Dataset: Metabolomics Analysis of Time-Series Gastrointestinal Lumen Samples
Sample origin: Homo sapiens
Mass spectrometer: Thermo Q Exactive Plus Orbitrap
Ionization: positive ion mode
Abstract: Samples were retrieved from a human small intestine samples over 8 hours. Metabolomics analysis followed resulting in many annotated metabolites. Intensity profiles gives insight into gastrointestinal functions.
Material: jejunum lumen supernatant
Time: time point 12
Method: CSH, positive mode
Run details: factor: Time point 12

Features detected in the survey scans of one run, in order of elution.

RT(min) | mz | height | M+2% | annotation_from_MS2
5.53 | 149.0239 | 1.7e6 | - | C8H5O3+
5.54 | 734.5726 | 3.8e7 | 11 |
5.54 | 773.5331 | 2.9e6 | 13 |
5.54 | 798.6044 | 1.9e6 | 13 |
5.56 | 579.5370 | 3.7e7 | 9 | C37H71O4+
5.56 | 768.5777 | 3.2e7 | 10 | PG 34:0, C40H79O10P [M+NH4]+
5.56 | 751.5520 | 8.5e6 | 11 |
5.56 | 1511.1319 | 3.1e6 | 43 |
5.56 | 492.4424 | 2.6e6 | - |
5.58 | 1194.8228 | 1.9e6 | 34 |
5.59 | 141.0009 | 5.5e6 | - |
5.59 | 214.1024 | 1.1e6 | - |
5.60 | 1520.1689 | 2.1e7 | 46 |
5.61 | 771.5789 | 3.9e6 | - |
5.61 | 184.0741 | 2.7e6 | - | C5H15NO4P+
5.61 | 1542.1501 | 2.3e6 | - |
5.61 | 1162.3625 | 1.6e6 | - |
5.61 | 1542.6527 | 1.2e6 | - |
5.61 | 760.5886 | 1.1e9 | 12 | C42H82NO8P [M+H]+
5.61 | 190.1435 | 1.1e7 | - |
5.61 | 190.1491 | 7.7e6 | - |
5.61 | 190.3942 | 5.3e6 | - |
5.61 | 190.3998 | 3.3e6 | - |
5.61 | 760.2077 | 2.8e6 | - |
5.61 | 1151.3719 | 1.7e6 | - |
5.61 | 760.9485 | 1.2e6 | - |
5.64 | 783.0714 | 2.7e6 | - |
5.64 | 782.5700 | 2.0e7 | - |
5.64 | 746.5728 | 1.8e6 | - |
5.64 | 304.1763 | 1.7e6 | - |
5.64 | 1544.1572 | 1.5e6 | - |
5.64 | 1570.1820 | 1.2e6 | 44 |
5.67 | 810.6042 | 4.6e7 | 15 | C46H84NO8P [M+H]+
5.67 | 850.5582 | 1.9e6 | 15 |
5.67 | 832.5864 | 3.3e6 | 14 | C46H84NO8P [M+Na]+
5.69 | 795.5782 | 1.2e6 | - |
5.70 | 836.6206 | 1.5e6 | - |
5.75 | 130.1596 | 7.3e6 | - | C8H20N+
5.76 | 748.5883 | 2.9e6 | 12 | C41H82NO8P [M+H]+
5.77 | 786.6043 | 2.0e8 | 13 | PC 36:2, C44H84NO8P [M+H]+
5.77 | 196.6473 | 2.1e6 | - |
5.77 | 1572.1994 | 1.4e6 | 51 |
5.77 | 1594.1818 | 1.2e6 | 57 |
5.77 | 797.5945 | 1.4e6 | - |
5.79 | 808.5859 | 2.3e7 | - |
5.79 | 876.5741 | 3.6e6 | 16 |
5.79 | 809.0876 | 3.3e6 | - |
5.79 | 196.6532 | 1.4e6 | - |
5.80 | 813.6235 | 1.6e6 | - |
5.80 | 610.1866 | 1.2e6 | 31 |
5.85 | 436.3439 | 4.9e6 | - |
5.85 | 478.3911 | 3.2e6 | - | C29H52NO4+
5.85 | 492.4068 | 2.1e6 | - | C30H54NO4+
5.85 | 762.5617 | 1.2e6 | 16 |
5.87 | 587.3406 | 1.5e6 | 18 |
5.89 | 413.2680 | 4.4e6 | - |
5.94 | 812.6205 | 1.3e7 | 13 | C46H87NO8P+
5.94 | 774.6045 | 5.4e6 | 13 |
5.94 | 834.6026 | 1.7e6 | 18 |
5.94 | 537.3973 | 1.2e6 | - |
6.00 | 414.2714 | 1.2e6 | - |
6.00 | 226.9524 | 1.3e6 | - |
6.02 | 158.0277 | 1.8e7 | - |
6.04 | 685.4383 | 1.1e7 | 12 |
6.05 | 141.0010 | 6.0e6 | - |
6.06 | 694.4982 | 1.6e6 | - |
6.06 | 663.4567 | 3.0e8 | 12 |
6.06 | 750.5616 | 1.6e8 | 14 |
6.06 | 764.5772 | 1.6e8 | 16 |
6.06 | 680.4829 | 1.6e8 | 11 |
6.06 | 708.5145 | 7.9e7 | 14 |
6.06 | 1342.9325 | 2.8e7 | 42 |
6.06 | 736.5457 | 1.4e7 | 11 |
6.06 | 552.5372 | 1.1e7 | 7 | Cer 35:1;O2, C35H69NO3 [M+H]+
6.06 | 1370.9635 | 9.7e6 | 48 |
6.06 | 778.5930 | 8.9e6 | 14 |
6.06 | 1347.8871 | 7.4e6 | 42 |
6.06 | 707.4944 | 4.9e6 | - |
6.06 | 534.5265 | 3.6e6 | - | Cer 35:1;O2, C35H69NO3 [M+H-H2O]+
6.06 | 165.8610 | 3.2e6 | - |
6.06 | 721.5102 | 2.9e6 | - |
6.06 | 327.0793 | 2.8e6 | - |
6.06 | 1413.0116 | 2.3e6 | 47 |
6.06 | 165.8655 | 2.0e6 | - |
6.06 | 1325.9052 | 1.9e6 | 38 |
6.06 | 191.1407 | 1.7e6 | - |
6.06 | 187.6369 | 1.7e6 | - |
6.06 | 170.1175 | 1.6e6 | - |
6.06 | 722.5309 | 1.5e6 | - |
6.06 | 166.1118 | 1.5e6 | - |
6.06 | 1427.0261 | 1.4e6 | 40 |
6.06 | 706.4981 | 1.3e6 | - |
6.06 | 1236.9682 | 1.3e6 | 50 |
6.06 | 607.3939 | 1.2e6 | - |
6.06 | 1214.9889 | 1.1e6 | - |
6.10 | 574.5197 | 1.3e6 | - |
6.12 | 701.4130 | 1.1e6 | 20 |
6.26 | 788.6201 | 1.9e7 | - | C44H87NO8P+
6.26 | 141.0010 | 5.5e6 | - |
6.28 | 810.6021 | 2.9e6 | - | C44H86NNaO8P+
6.28 | 790.6266 | 2.6e6 | - |
6.37 | 720.5569 | 6.1e6 | 11 | PE 34:0, C39H78NO8P [M+H]+
6.37 | 436.3438 | 5.4e6 | - | C26H46NO4+
6.37 | 814.6361 | 1.1e6 | 17 | C46H88NO8P [M+H]+
6.40 | 665.5148 | 1.8e6 | 11 |
6.41 | 149.0240 | 1.5e6 | - | C8H5O3+
6.45 | 141.0010 | 5.3e6 | - |
6.53 | 149.0240 | 1.5e6 | - | C8H5O3+
6.56 | 641.5147 | 6.5e6 | 10 |
6.56 | 636.5593 | 3.3e6 | 10 | DG 36:3, C39H70O5 [M+NH4]+
6.56 | 657.4887 | 1.2e6 | 13 |
6.63 | 149.0240 | 1.5e6 | - | C8H5O3+
6.86 | 149.0240 | 1.5e6 | - | C8H5O3+
6.91 | 548.5061 | 4.1e7 | 7 | C35H66NO3+
6.91 | 576.5377 | 1.1e7 | 9 |
6.91 | 475.4166 | 3.1e6 | 7 |
6.91 | 419.3537 | 1.2e6 | - |
6.92 | 553.4615 | 5.6e6 | 8 |
6.92 | 569.4356 | 3.6e6 | 10 |
6.92 | 632.6006 | 2.0e6 | 10 |
6.92 | 149.0240 | 1.7e6 | - | C8H5O3+
6.92 | 618.5848 | 1.6e6 | 13 |
7.00 | 622.5457 | 4.7e6 | 10 |
7.00 | 617.5903 | 1.5e6 | - |
7.03 | 141.0010 | 5.5e6 | - |
7.03 | 617.5145 | 3.0e6 | 8 |
7.08 | 643.5302 | 9.8e6 | 10 |
7.08 | 659.5043 | 1.4e6 | - |
7.09 | 149.0240 | 1.7e6 | - | C8H5O3+
7.10 | 638.5749 | 4.9e6 | 11 | DG 36:2, C39H72O5 [M+NH4]+
7.10 | 666.6066 | 1.4e6 | 12 |
7.12 | 149.0239 | 1.7e6 | - | C8H5O3+
7.16 | 149.0240 | 1.6e6 | - | C8H5O3+
7.25 | 149.0239 | 1.7e6 | - | C8H5O3+
7.38 | 149.0240 | 1.7e6 | - | C8H5O3+
7.45 | 149.0240 | 1.5e6 | - | C8H5O3+
7.52 | 149.0240 | 1.6e6 | - | C8H5O3+
7.63 | 149.0240 | 1.7e6 | - | C8H5O3+
7.63 | 619.5302 | 1.7e6 | - |
7.72 | 647.4618 | 3.8e6 | 9 |
7.87 | 158.0277 | 1.6e7 | - |
7.87 | 141.0010 | 5.7e6 | - |
7.92 | 159.0117 | 1.3e6 | - |
8.13 | 149.0240 | 1.7e6 | - | C8H5O3+
8.25 | 158.0277 | 1.7e7 | - |
8.25 | 149.0240 | 1.8e6 | - | C8H5O3+
8.27 | 647.5615 | 2.8e6 | 11 |
8.35 | 149.0240 | 1.7e6 | - | C8H5O3+
8.62 | 149.0240 | 1.7e6 | - | C8H5O3+
8.68 | 149.0240 | 1.7e6 | - | C8H5O3+
8.80 | 159.0117 | 1.4e6 | - |
8.81 | 149.0240 | 1.8e6 | - | C8H5O3+
8.93 | 429.2419 | 1.2e6 | - |
8.97 | 149.0240 | 1.9e6 | - | C8H5O3+
9.12 | 214.0858 | 2.5e6 | - |
9.26 | 149.0240 | 1.9e6 | - | C8H5O3+
9.28 | 214.0858 | 2.0e6 | - |
9.37 | 158.0277 | 1.6e7 | - |
9.42 | 149.0239 | 1.9e6 | - | C8H5O3+
9.53 | 885.6772 | 4.4e6 | 22 |
9.53 | 880.7219 | 3.2e6 | 27 |
9.53 | 908.7534 | 1.5e6 | 18 |
9.54 | 149.0239 | 1.9e6 | - | C8H5O3+
9.57 | 158.0277 | 1.6e7 | - |
9.63 | 149.0239 | 2.0e6 | - | C8H5O3+
9.70 | 413.2679 | 9.3e6 | - |
9.70 | 149.0239 | 2.1e6 | - | C8H5O3+
9.71 | 214.0858 | 2.6e6 | - |
9.82 | 158.0277 | 1.7e7 | - |
9.82 | 141.0010 | 5.8e6 | - |
9.82 | 214.1019 | 1.1e6 | - |
9.88 | 149.0240 | 1.9e6 | - | C8H5O3+
10.13 | 149.0240 | 2.2e6 | - | C8H5O3+
10.26 | 149.0240 | 2.1e6 | - | C8H5O3+
10.27 | 695.5767 | 1.5e6 | 14 |
10.37 | 414.2713 | 2.5e6 | - |
10.38 | 149.0239 | 2.2e6 | - | C8H5O3+
10.47 | 214.1026 | 1.2e6 | - |
10.53 | 131.1629 | 1.1e6 | - |
10.54 | 149.0240 | 2.2e6 | - | C8H5O3+
10.64 | 158.0277 | 1.7e7 | - |
10.86 | 131.1629 | 1.2e6 | - |
10.92 | 158.0277 | 1.7e7 | - |
11.00 | 149.0240 | 2.8e6 | - | C8H5O3+
11.00 | 369.3529 | 1.6e6 | - | C27H45+
11.00 | 673.5922 | 1.4e6 | 13 |
11.14 | 874.7922 | 4.5e6 | 14 |
11.14 | 869.8369 | 4.2e6 | 18 |
11.14 | 939.9156 | 1.2e6 | 24 |
11.24 | 158.0277 | 1.8e7 | - |
11.37 | 149.0240 | 2.5e6 | - | C8H5O3+
11.39 | 131.1634 | 1.2e6 | - |
11.45 | 159.0117 | 1.7e6 | - |
11.47 | 367.3374 | 2.0e6 | - |
11.47 | 727.6394 | 1.7e6 | 16 |
11.48 | 141.0010 | 5.9e6 | - |
11.50 | 430.9155 | 1.2e6 | - |
11.56 | 214.1026 | 1.2e6 | - |
11.72 | 226.9524 | 2.6e6 | - |
11.80 | 141.0010 | 5.9e6 | - |
